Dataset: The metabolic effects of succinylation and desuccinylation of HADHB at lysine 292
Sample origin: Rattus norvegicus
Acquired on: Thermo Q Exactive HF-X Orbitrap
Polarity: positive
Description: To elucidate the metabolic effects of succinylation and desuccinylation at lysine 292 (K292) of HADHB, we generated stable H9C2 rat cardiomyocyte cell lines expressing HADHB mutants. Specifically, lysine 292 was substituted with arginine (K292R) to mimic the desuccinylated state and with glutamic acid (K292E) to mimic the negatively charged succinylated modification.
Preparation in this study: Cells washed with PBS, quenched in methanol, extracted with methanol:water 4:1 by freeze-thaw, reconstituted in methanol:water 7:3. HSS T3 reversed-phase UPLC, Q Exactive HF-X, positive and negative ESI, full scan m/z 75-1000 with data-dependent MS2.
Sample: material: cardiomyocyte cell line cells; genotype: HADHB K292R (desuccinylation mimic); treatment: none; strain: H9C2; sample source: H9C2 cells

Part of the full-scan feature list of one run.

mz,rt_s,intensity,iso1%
111.0397,333,8.5e6,-
156.9907,334,9.8e6,-
318.3005,335,6.5e8,20
256.2637,335,8.3e6,20
83.0610,336,2.1e8,-
111.0207,336,7.8e7,-
228.1492,337,4.4e7,12
87.0446,337,2.6e7,-
205.1432,337,1.8e7,12
227.1260,337,9.1e6,19
222.1698,337,8.2e6,-
362.3262,337,1.9e8,21
230.2482,337,3.6e7,18
406.3515,338,4.3e7,27
112.0183,338,3.3e7,-
131.5338,340,2.2e7,-
80.0500,340,1.2e7,-
132.5313,340,1.0e7,-
122.5473,340,9.0e6,-
290.2686,340,1.3e7,20
199.0013,340,1.2e7,-
84.0643,340,1.1e7,7
450.3783,342,9.1e6,30
343.2955,343,8.2e6,19
192.1383,343,1.7e7,18
166.1229,343,1.1e7,-
228.1955,346,2.6e8,14
250.1782,346,2.4e7,15
211.1695,346,1.4e7,16
229.1794,346,1.2e7,13
95.0862,346,1.2e7,-
193.1587,346,1.1e7,12
175.1483,346,9.1e6,13
80.0500,349,1.0e7,-
216.1955,351,1.1e7,11
158.1537,352,3.4e7,9
223.0639,353,3.5e8,-
224.0632,353,5.8e7,-
264.0904,353,3.8e7,-
225.0605,353,3.6e7,9
288.2893,353,3.3e7,19
248.0591,353,2.2e7,-
225.0424,353,1.8e7,16
250.0382,353,1.1e7,-
705.5901,355,1.6e7,-
255.1596,356,1.5e7,22
292.2338,357,6.4e8,21
291.2281,357,4.9e7,-
333.2602,357,2.2e7,27
172.1697,358,9.7e6,-
377.2974,358,6.6e8,37
825.6340,358,5.1e8,72
842.6631,358,1.1e8,77
395.3085,358,5.7e7,34
807.6241,358,4.6e7,66
376.2922,358,1.9e7,-
342.1906,358,1.7e7,19
91.7350,358,1.4e7,-
824.6280,358,1.3e7,-
91.8464,358,1.1e7,-
359.2876,359,7.2e8,34
430.3459,359,2.5e8,38
358.2810,359,2.1e8,-
341.2787,359,1.6e7,38
145.0648,359,1.3e7,-
847.6070,359,8.3e6,85
83.0610,364,2.0e8,-
172.1696,367,3.1e7,10
302.3062,371,4.1e7,21
297.1338,371,4.0e7,18
402.2413,371,9.6e6,26
415.2120,373,2.3e7,25
235.1695,373,1.4e7,16
253.1806,373,1.2e7,19
270.2066,373,8.7e6,13
759.5774,373,2.1e7,-
327.0080,377,2.8e7,9
436.2277,377,1.8e7,33
98.9845,377,1.7e7,-
140.0109,377,1.3e7,-
331.0021,377,9.1e6,-
707.5351,379,1.4e7,-
524.2998,379,1.2e7,-
526.3165,379,1.0e7,-
282.2792,380,4.1e7,23
133.0652,380,1.8e7,12
310.1641,381,1.0e8,17
300.2906,381,3.4e7,24
431.2050,381,2.0e7,27
178.1231,382,1.0e7,-
468.3089,382,5.9e7,27
205.0864,382,3.5e7,12
205.1226,382,2.6e7,15
315.1192,382,1.8e7,23
80.0501,382,1.1e7,-
293.1388,383,2.8e8,19
145.0649,383,2.1e8,10
163.0751,383,4.6e7,9
233.1177,383,4.2e7,16
135.0808,383,4.2e7,10
